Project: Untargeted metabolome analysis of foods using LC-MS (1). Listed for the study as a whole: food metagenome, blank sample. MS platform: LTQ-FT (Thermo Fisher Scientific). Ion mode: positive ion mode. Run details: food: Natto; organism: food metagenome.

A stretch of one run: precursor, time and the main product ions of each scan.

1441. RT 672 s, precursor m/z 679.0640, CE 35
```
543.203 : 100
```

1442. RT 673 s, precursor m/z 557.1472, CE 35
```
539.494 : 100
215.028 : 47
538.390 : 33
400.360 : 32
355.303 : 25
514.308 : 20
428.225 : 19
366.158 : 16
540.442 : 16
522.412 : 14
526.748 : 13
334.935 : 13
430.292 : 12
321.388 : 11
410.357 : 9
288.013 : 8
424.496 : 7
194.004 : 7
392.141 : 7
494.900 : 7
541.121 : 5
452.813 : 5
496.392 : 5
388.301 : 4
459.379 : 3
212.922 : 3
256.854 : 3
```

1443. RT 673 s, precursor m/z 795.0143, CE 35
```
777.564 : 100
610.454 : 34
496.084 : 29
765.381 : 29
633.428 : 26
714.683 : 20
619.143 : 20
720.049 : 19
735.810 : 19
776.465 : 16
645.108 : 16
734.321 : 13
543.265 : 13
611.113 : 11
666.612 : 11
572.689 : 10
542.552 : 10
715.570 : 9
540.526 : 9
278.292 : 8
606.425 : 8
614.853 : 8
569.013 : 8
749.430 : 8
638.434 : 7
667.645 : 6
```

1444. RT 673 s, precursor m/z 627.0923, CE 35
```
583.098 : 100
544.601 : 40
582.132 : 38
545.363 : 25
611.458 : 16
521.982 : 14
612.618 : 12
523.043 : 11
420.967 : 9
461.262 : 7
460.221 : 7
587.247 : 5
501.407 : 5
436.226 : 5
513.095 : 5
585.375 : 5
610.283 : 4
579.835 : 4
491.295 : 4
543.626 : 4
400.445 : 4
542.758 : 4
465.314 : 3
514.412 : 3
493.110 : 3
580.878 : 3
420.149 : 3
500.440 : 3
```

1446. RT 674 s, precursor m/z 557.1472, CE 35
```
538.422 : 100
539.389 : 85
428.137 : 44
513.170 : 22
400.716 : 22
410.720 : 20
511.267 : 19
215.039 : 18
284.284 : 17
540.191 : 16
442.122 : 16
228.171 : 12
523.108 : 11
547.957 : 11
341.330 : 8
366.162 : 7
498.358 : 6
467.201 : 6
320.387 : 6
459.178 : 6
420.396 : 5
382.434 : 4
372.051 : 4
470.806 : 4
547.249 : 4
321.249 : 4
522.326 : 4
425.306 : 4
```

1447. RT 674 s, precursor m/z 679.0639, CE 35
```
543.225 : 100
```

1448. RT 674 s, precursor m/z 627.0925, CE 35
```
583.055 : 100
544.653 : 94
545.309 : 58
582.299 : 56
611.426 : 35
612.447 : 26
461.197 : 16
522.774 : 15
336.188 : 14
610.517 : 13
514.478 : 10
587.682 : 9
543.058 : 8
585.579 : 8
584.539 : 7
460.195 : 7
501.460 : 6
266.221 : 6
496.313 : 5
436.152 : 5
594.460 : 4
457.304 : 4
419.326 : 4
463.134 : 4
543.914 : 4
599.393 : 4
532.311 : 4
567.589 : 4
```

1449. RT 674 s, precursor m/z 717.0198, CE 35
```
656.990 : 100
554.980 : 92
596.836 : 64
626.982 : 44
212.898 : 17
543.185 : 7
464.790 : 4
494.867 : 4
686.945 : 3
626.356 : 3
670.570 : 2
597.491 : 2
698.430 : 2
```

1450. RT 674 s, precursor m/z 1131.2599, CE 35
```
828.905 : 100
315.356 : 54
1065.377 : 42
1114.773 : 23
650.725 : 13
```

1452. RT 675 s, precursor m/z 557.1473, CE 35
```
539.424 : 100
400.285 : 37
538.280 : 36
428.348 : 31
423.465 : 23
473.224 : 21
372.178 : 20
495.546 : 18
512.937 : 18
519.007 : 16
483.978 : 16
410.316 : 16
339.111 : 15
530.495 : 15
521.520 : 14
419.479 : 13
522.194 : 13
341.388 : 11
175.999 : 11
336.182 : 11
440.408 : 11
420.429 : 11
469.321 : 10
401.263 : 9
319.844 : 9
428.986 : 8
502.212 : 7
456.520 : 7
```

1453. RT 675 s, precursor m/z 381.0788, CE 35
```
296.797 : 100
251.090 : 76
334.828 : 48
362.185 : 16
320.196 : 15
364.371 : 14
338.205 : 14
253.081 : 11
363.320 : 10
339.200 : 9
344.262 : 9
252.135 : 6
280.351 : 5
206.036 : 4
224.204 : 4
302.233 : 4
345.846 : 3
321.269 : 3
243.084 : 3
227.078 : 2
371.934 : 2
```

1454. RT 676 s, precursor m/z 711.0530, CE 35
```
628.897 : 100
695.466 : 87
694.382 : 72
666.745 : 59
545.029 : 37
628.278 : 33
550.934 : 24
598.648 : 24
648.313 : 24
682.323 : 23
696.376 : 19
625.419 : 15
448.413 : 14
500.308 : 14
576.231 : 13
592.562 : 13
649.482 : 11
460.274 : 10
669.557 : 9
208.933 : 9
482.343 : 9
574.424 : 8
419.308 : 8
626.564 : 7
606.172 : 7
543.220 : 7
637.610 : 6
536.496 : 6
```

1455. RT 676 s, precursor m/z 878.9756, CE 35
```
717.040 : 100
861.494 : 89
794.598 : 80
742.446 : 71
759.093 : 51
818.613 : 33
542.512 : 33
710.150 : 33
860.517 : 31
626.817 : 31
819.256 : 30
837.561 : 26
743.320 : 25
750.370 : 23
801.185 : 22
862.580 : 20
620.154 : 20
554.920 : 19
833.028 : 19
793.513 : 18
652.481 : 17
689.121 : 15
705.182 : 15
832.117 : 15
843.415 : 14
724.331 : 14
869.501 : 13
636.420 : 13
```

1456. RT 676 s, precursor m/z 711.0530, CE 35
```
693.363 : 100
695.660 : 52
694.419 : 49
591.066 : 37
669.550 : 30
667.384 : 28
500.032 : 25
702.930 : 21
393.169 : 20
682.292 : 18
583.493 : 17
438.155 : 16
362.754 : 16
584.551 : 15
676.326 : 14
480.069 : 14
455.151 : 13
580.589 : 12
627.587 : 11
542.584 : 11
280.288 : 11
529.742 : 11
348.771 : 10
428.081 : 10
668.248 : 10
412.256 : 10
554.342 : 10
371.450 : 9
```

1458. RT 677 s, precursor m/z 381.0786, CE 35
```
296.820 : 100
251.121 : 38
334.846 : 33
372.415 : 19
212.989 : 14
363.163 : 9
371.071 : 8
247.854 : 7
282.092 : 5
362.018 : 5
252.058 : 5
290.754 : 5
321.359 : 5
337.970 : 5
320.319 : 4
128.941 : 4
233.028 : 3
334.153 : 3
206.117 : 3
338.966 : 3
```

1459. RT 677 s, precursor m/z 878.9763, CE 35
```
716.887 : 100
861.412 : 80
860.348 : 76
758.749 : 59
685.915 : 43
582.962 : 25
637.404 : 19
636.560 : 19
356.998 : 19
749.536 : 17
817.461 : 17
848.443 : 13
549.444 : 12
707.228 : 12
724.475 : 12
542.814 : 11
725.486 : 10
705.395 : 9
748.683 : 8
596.831 : 8
547.844 : 8
862.031 : 8
789.125 : 6
551.302 : 6
714.792 : 6
590.443 : 6
656.954 : 6
693.191 : 5
```

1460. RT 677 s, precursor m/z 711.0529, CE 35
```
544.636 : 100
628.655 : 69
666.889 : 38
543.200 : 37
694.364 : 26
695.292 : 22
546.863 : 19
665.822 : 14
582.883 : 12
682.274 : 12
504.873 : 11
418.777 : 9
606.709 : 8
629.360 : 8
696.508 : 7
455.314 : 7
208.985 : 7
467.248 : 7
581.044 : 6
608.076 : 6
598.616 : 6
668.314 : 6
649.647 : 5
491.102 : 5
576.735 : 5
500.046 : 5
412.925 : 4
569.766 : 4
```

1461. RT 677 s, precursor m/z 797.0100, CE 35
```
712.858 : 100
628.559 : 47
750.833 : 43
779.091 : 32
544.798 : 30
751.854 : 24
542.662 : 19
749.661 : 18
582.532 : 16
766.713 : 16
607.495 : 13
595.975 : 13
581.561 : 12
549.375 : 10
765.270 : 9
762.317 : 9
433.123 : 9
616.598 : 8
650.469 : 8
566.160 : 8
612.201 : 7
479.287 : 7
779.802 : 6
359.440 : 5
652.660 : 4
753.203 : 4
660.447 : 4
514.357 : 3
```

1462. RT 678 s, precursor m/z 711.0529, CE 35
```
695.414 : 100
682.402 : 80
694.397 : 74
500.090 : 48
664.934 : 35
628.045 : 33
648.387 : 33
626.879 : 29
478.508 : 28
693.428 : 27
675.580 : 25
584.107 : 22
482.389 : 22
575.317 : 19
624.458 : 18
511.501 : 17
512.345 : 17
676.277 : 17
266.184 : 16
604.574 : 16
581.420 : 15
650.270 : 15
519.410 : 15
556.642 : 14
538.549 : 13
307.932 : 12
395.452 : 12
466.770 : 12
```

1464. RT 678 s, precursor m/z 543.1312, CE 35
```
381.089 : 100
483.221 : 33
396.229 : 32
374.756 : 26
524.604 : 21
414.292 : 20
459.432 : 18
363.123 : 15
453.379 : 11
```

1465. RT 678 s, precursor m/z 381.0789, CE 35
```
296.740 : 100
251.119 : 67
362.144 : 41
334.869 : 27
247.928 : 24
252.137 : 18
363.107 : 13
339.259 : 9
320.985 : 8
191.065 : 6
371.303 : 6
212.989 : 5
260.059 : 5
372.410 : 5
317.046 : 4
224.011 : 4
206.184 : 4
304.067 : 4
364.263 : 3
320.343 : 3
368.803 : 3
290.284 : 2
338.045 : 2
```

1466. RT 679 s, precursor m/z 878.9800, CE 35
```
861.639 : 100
708.735 : 43
567.001 : 38
826.155 : 27
863.236 : 26
860.162 : 21
497.288 : 20
758.814 : 20
746.389 : 20
707.886 : 19
371.912 : 19
542.779 : 16
716.872 : 15
707.202 : 15
447.233 : 14
795.689 : 13
780.349 : 12
596.558 : 10
685.428 : 9
849.312 : 9
831.080 : 9
636.129 : 9
744.603 : 8
560.573 : 8
425.471 : 7
776.703 : 7
547.023 : 5
706.087 : 5
```

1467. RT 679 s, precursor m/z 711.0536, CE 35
```
628.885 : 100
695.332 : 64
666.771 : 32
694.319 : 30
544.776 : 27
682.375 : 22
648.238 : 19
576.360 : 18
683.511 : 14
670.414 : 14
569.598 : 14
696.405 : 13
583.102 : 11
649.681 : 10
499.692 : 9
543.320 : 9
527.529 : 8
625.999 : 7
668.417 : 6
461.285 : 6
501.344 : 6
500.347 : 6
653.635 : 5
650.485 : 5
678.168 : 5
635.417 : 5
631.267 : 5
591.049 : 5
```

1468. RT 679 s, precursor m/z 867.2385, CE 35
```
807.322 : 100
705.326 : 49
808.364 : 16
777.357 : 15
849.351 : 11
747.326 : 11
706.444 : 5
543.232 : 5
837.703 : 4
778.484 : 3
687.370 : 3
848.655 : 3
```

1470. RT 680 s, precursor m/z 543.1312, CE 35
```
458.559 : 100
381.203 : 9
374.679 : 5
380.422 : 4
457.133 : 4
410.211 : 4
525.421 : 4
512.798 : 4
524.309 : 3
363.138 : 3
386.232 : 3
483.466 : 3
315.803 : 2
```

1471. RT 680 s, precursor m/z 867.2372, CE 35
```
807.277 : 100
705.287 : 40
777.385 : 16
747.379 : 14
849.260 : 13
808.336 : 9
543.208 : 4
687.222 : 4
706.282 : 3
```

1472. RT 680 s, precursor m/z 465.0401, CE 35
```
381.020 : 100
418.810 : 69
322.102 : 47
446.349 : 43
447.239 : 41
448.455 : 38
434.268 : 32
363.007 : 25
416.995 : 20
247.967 : 19
196.937 : 16
226.121 : 14
303.036 : 14
420.247 : 14
337.216 : 14
301.291 : 13
300.274 : 13
350.226 : 13
295.091 : 13
349.333 : 12
251.103 : 11
214.057 : 9
435.351 : 8
170.791 : 7
375.273 : 7
345.275 : 7
286.294 : 7
425.891 : 7
```

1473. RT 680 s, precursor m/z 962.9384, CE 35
```
705.242 : 100
812.651 : 64
878.544 : 56
903.675 : 55
945.783 : 49
459.015 : 48
458.120 : 46
842.252 : 44
806.463 : 40
927.277 : 37
919.380 : 35
944.678 : 32
746.209 : 29
842.856 : 26
834.430 : 22
735.949 : 20
332.376 : 17
457.281 : 15
713.126 : 14
626.701 : 12
720.126 : 11
544.242 : 9
877.440 : 9
873.327 : 8
748.661 : 6
487.036 : 5
```

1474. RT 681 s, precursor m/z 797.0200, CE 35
```
712.547 : 100
567.348 : 51
628.755 : 38
778.417 : 30
544.706 : 27
750.801 : 22
568.488 : 14
779.403 : 13
710.531 : 11
660.515 : 10
412.429 : 9
641.580 : 9
642.739 : 8
582.997 : 6
626.425 : 6
623.522 : 6
761.295 : 6
542.752 : 5
588.513 : 5
681.405 : 5
666.865 : 5
780.820 : 5
731.232 : 5
753.339 : 4
709.208 : 4
673.157 : 4
458.723 : 3
752.423 : 3
```

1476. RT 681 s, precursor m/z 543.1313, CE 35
```
458.556 : 100
381.232 : 18
363.247 : 16
374.734 : 10
290.820 : 6
414.992 : 6
496.970 : 6
525.481 : 5
410.245 : 5
396.187 : 5
413.482 : 4
524.839 : 4
353.319 : 3
499.210 : 3
507.085 : 3
524.016 : 3
397.461 : 2
314.325 : 2
284.176 : 2
```

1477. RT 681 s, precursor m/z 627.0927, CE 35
```
543.369 : 100
580.988 : 78
542.698 : 64
520.930 : 30
461.270 : 14
609.339 : 13
455.292 : 10
582.278 : 7
608.339 : 6
419.131 : 6
457.136 : 4
596.367 : 4
603.491 : 4
418.195 : 3
470.859 : 3
610.606 : 2
456.431 : 2
```

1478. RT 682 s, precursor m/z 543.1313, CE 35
```
381.147 : 100
459.809 : 52
382.122 : 24
370.218 : 17
388.399 : 16
484.391 : 16
490.434 : 15
397.366 : 15
363.221 : 13
453.284 : 12
428.083 : 11
376.142 : 9
527.308 : 9
496.295 : 9
242.268 : 8
525.220 : 8
416.364 : 8
290.839 : 8
461.114 : 8
483.386 : 7
509.501 : 7
284.356 : 6
338.039 : 5
526.499 : 4
510.476 : 3
```

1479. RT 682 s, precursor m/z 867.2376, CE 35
```
807.285 : 100
705.279 : 47
849.278 : 15
777.315 : 15
747.318 : 10
808.264 : 7
543.220 : 4
687.290 : 4
706.308 : 3
```

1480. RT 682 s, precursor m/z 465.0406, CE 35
```
418.942 : 100
381.154 : 25
322.098 : 17
446.227 : 9
441.930 : 5
435.238 : 4
404.365 : 4
447.234 : 3
334.341 : 3
378.959 : 3
428.349 : 2
448.199 : 2
310.102 : 2
300.077 : 2
339.167 : 2
416.871 : 2
```

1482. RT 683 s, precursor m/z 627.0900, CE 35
```
609.310 : 100
582.435 : 66
543.295 : 56
608.343 : 52
456.988 : 50
542.666 : 49
471.307 : 46
610.271 : 39
580.960 : 38
583.445 : 27
456.344 : 24
480.250 : 21
455.315 : 21
596.274 : 18
418.174 : 14
521.050 : 14
498.237 : 13
567.483 : 13
597.300 : 13
604.702 : 10
481.149 : 10
209.020 : 9
611.134 : 9
497.607 : 9
563.476 : 9
490.177 : 8
381.177 : 7
605.453 : 7
```

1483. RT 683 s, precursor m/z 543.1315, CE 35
```
381.175 : 100
525.335 : 80
459.716 : 79
363.059 : 50
526.965 : 33
388.960 : 29
483.229 : 28
373.953 : 24
382.000 : 21
348.038 : 21
513.996 : 16
509.355 : 15
453.146 : 15
460.360 : 15
485.347 : 14
387.246 : 13
527.631 : 13
410.845 : 12
439.122 : 11
481.151 : 9
499.437 : 8
416.358 : 8
209.762 : 8
496.564 : 6
431.256 : 5
428.263 : 5
375.396 : 4
354.330 : 4
```

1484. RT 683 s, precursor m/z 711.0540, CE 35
```
664.902 : 100
542.616 : 83
626.639 : 61
693.387 : 24
545.080 : 20
692.393 : 18
694.514 : 14
543.353 : 13
604.821 : 13
664.197 : 11
458.889 : 10
667.403 : 10
701.847 : 10
503.016 : 9
574.863 : 9
538.250 : 8
540.475 : 7
583.026 : 6
687.480 : 6
624.790 : 6
666.241 : 6
668.854 : 5
555.872 : 5
424.389 : 5
688.292 : 5
637.224 : 5
562.134 : 4
539.214 : 4
```

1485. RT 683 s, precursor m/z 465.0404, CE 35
```
322.082 : 100
447.384 : 32
418.812 : 29
448.162 : 26
308.368 : 24
434.437 : 22
446.427 : 21
379.129 : 21
309.201 : 17
345.388 : 14
406.177 : 14
381.108 : 13
435.135 : 11
403.252 : 11
310.095 : 10
350.024 : 10
262.310 : 9
280.144 : 8
430.279 : 8
251.281 : 8
304.016 : 7
305.969 : 7
209.008 : 7
312.236 : 7
377.359 : 7
187.100 : 6
303.237 : 6
244.149 : 5
```

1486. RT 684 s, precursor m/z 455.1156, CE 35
```
366.287 : 100
436.269 : 77
447.091 : 65
377.955 : 42
425.930 : 31
437.243 : 25
424.107 : 21
312.206 : 19
324.238 : 17
438.239 : 13
322.089 : 12
410.409 : 12
310.158 : 11
293.018 : 10
411.192 : 8
349.357 : 8
443.792 : 7
308.133 : 7
252.210 : 6
299.147 : 6
433.936 : 6
326.301 : 6
298.156 : 6
393.909 : 4
438.976 : 4
395.313 : 4
317.335 : 3
384.060 : 3
```

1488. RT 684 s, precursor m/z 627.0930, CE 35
```
543.288 : 100
581.117 : 76
542.613 : 21
520.777 : 19
455.238 : 12
457.071 : 10
419.015 : 10
580.502 : 10
609.375 : 9
461.174 : 9
608.408 : 9
582.452 : 7
471.261 : 5
238.892 : 5
610.165 : 4
456.273 : 4
284.898 : 3
499.252 : 3
618.068 : 3
539.928 : 3
541.066 : 3
393.269 : 2
381.090 : 2
484.340 : 2
597.232 : 2
598.051 : 2
596.372 : 2
```

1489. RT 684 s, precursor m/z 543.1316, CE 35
```
381.224 : 100
363.226 : 54
525.301 : 48
483.368 : 42
526.349 : 29
527.212 : 20
416.354 : 18
459.845 : 18
500.432 : 16
382.298 : 15
458.850 : 13
484.168 : 13
415.217 : 10
370.308 : 9
485.451 : 9
391.411 : 7
469.328 : 7
309.792 : 7
407.442 : 6
303.305 : 6
424.458 : 6
502.151 : 6
466.369 : 5
227.199 : 5
401.239 : 5
364.302 : 5
342.196 : 5
410.052 : 5
```

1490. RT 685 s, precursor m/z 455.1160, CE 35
```
436.265 : 100
366.288 : 79
447.203 : 72
377.878 : 28
437.340 : 26
425.886 : 24
424.242 : 21
326.062 : 16
425.229 : 15
322.276 : 15
438.314 : 14
434.939 : 14
312.047 : 13
298.123 : 12
327.215 : 11
308.193 : 10
408.206 : 9
324.237 : 8
433.985 : 8
311.296 : 8
420.062 : 7
445.360 : 6
394.381 : 6
390.079 : 5
420.904 : 5
422.049 : 5
213.138 : 5
428.468 : 5
```

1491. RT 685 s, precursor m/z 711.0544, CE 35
```
664.884 : 100
692.412 : 55
544.955 : 29
542.650 : 26
604.526 : 20
693.462 : 19
627.083 : 15
543.473 : 13
668.667 : 10
540.246 : 9
568.129 : 7
277.929 : 7
581.252 : 7
666.078 : 7
501.324 : 7
493.246 : 6
676.463 : 6
482.325 : 6
675.601 : 6
439.288 : 5
465.438 : 5
466.039 : 5
626.316 : 5
674.623 : 5
651.416 : 5
371.330 : 5
650.419 : 5
368.326 : 4
```

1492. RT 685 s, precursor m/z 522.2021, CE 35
```
322.148 : 100
504.337 : 92
503.340 : 63
491.724 : 54
379.070 : 39
391.666 : 33
478.128 : 33
437.880 : 32
351.989 : 31
492.418 : 27
505.296 : 26
432.065 : 24
407.283 : 21
382.746 : 21
486.840 : 18
394.366 : 18
385.357 : 18
416.464 : 18
390.714 : 17
433.338 : 17
477.410 : 17
509.735 : 16
392.714 : 15
458.296 : 13
450.211 : 12
320.125 : 12
376.324 : 11
515.667 : 11
```

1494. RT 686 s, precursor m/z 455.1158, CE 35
```
437.357 : 100
447.067 : 89
436.294 : 85
366.240 : 72
425.928 : 38
438.342 : 24
322.129 : 22
377.949 : 22
326.259 : 17
434.812 : 16
298.211 : 14
308.220 : 11
425.127 : 11
394.291 : 10
416.412 : 9
318.141 : 8
293.156 : 8
324.117 : 8
312.097 : 7
340.326 : 7
410.428 : 7
299.188 : 7
311.132 : 7
445.892 : 7
226.852 : 6
418.401 : 6
363.859 : 6
429.979 : 5
```

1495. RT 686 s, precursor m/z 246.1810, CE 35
```
228.124 : 100
128.986 : 49
229.183 : 34
183.119 : 18
147.018 : 14
211.160 : 4
83.992 : 3
146.187 : 3
130.136 : 2
175.178 : 2
```

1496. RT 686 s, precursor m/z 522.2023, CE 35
```
504.368 : 100
379.064 : 71
322.192 : 56
503.524 : 53
478.117 : 36
492.242 : 34
458.297 : 29
351.215 : 27
391.071 : 26
393.170 : 21
486.509 : 17
385.293 : 17
505.280 : 16
352.301 : 14
438.385 : 14
350.309 : 12
222.980 : 12
376.174 : 12
435.393 : 11
513.129 : 11
415.332 : 10
294.216 : 10
475.967 : 10
499.609 : 9
382.792 : 9
394.325 : 9
451.357 : 8
406.353 : 8
```

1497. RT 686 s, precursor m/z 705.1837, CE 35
```
543.220 : 100
645.317 : 48
544.262 : 26
687.314 : 13
688.359 : 12
646.318 : 10
423.293 : 7
615.224 : 5
647.406 : 4
381.043 : 3
590.362 : 3
535.469 : 3
525.232 : 3
658.043 : 3
585.177 : 2
434.297 : 2
660.160 : 2
545.338 : 2
576.350 : 2
618.458 : 2
```

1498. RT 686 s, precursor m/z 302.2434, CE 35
```
243.156 : 100
```

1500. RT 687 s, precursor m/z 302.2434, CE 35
```
243.172 : 100
```

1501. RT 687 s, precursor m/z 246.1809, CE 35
```
228.147 : 100
129.003 : 56
229.114 : 43
147.103 : 19
183.164 : 19
146.097 : 4
83.985 : 4
211.132 : 3
```
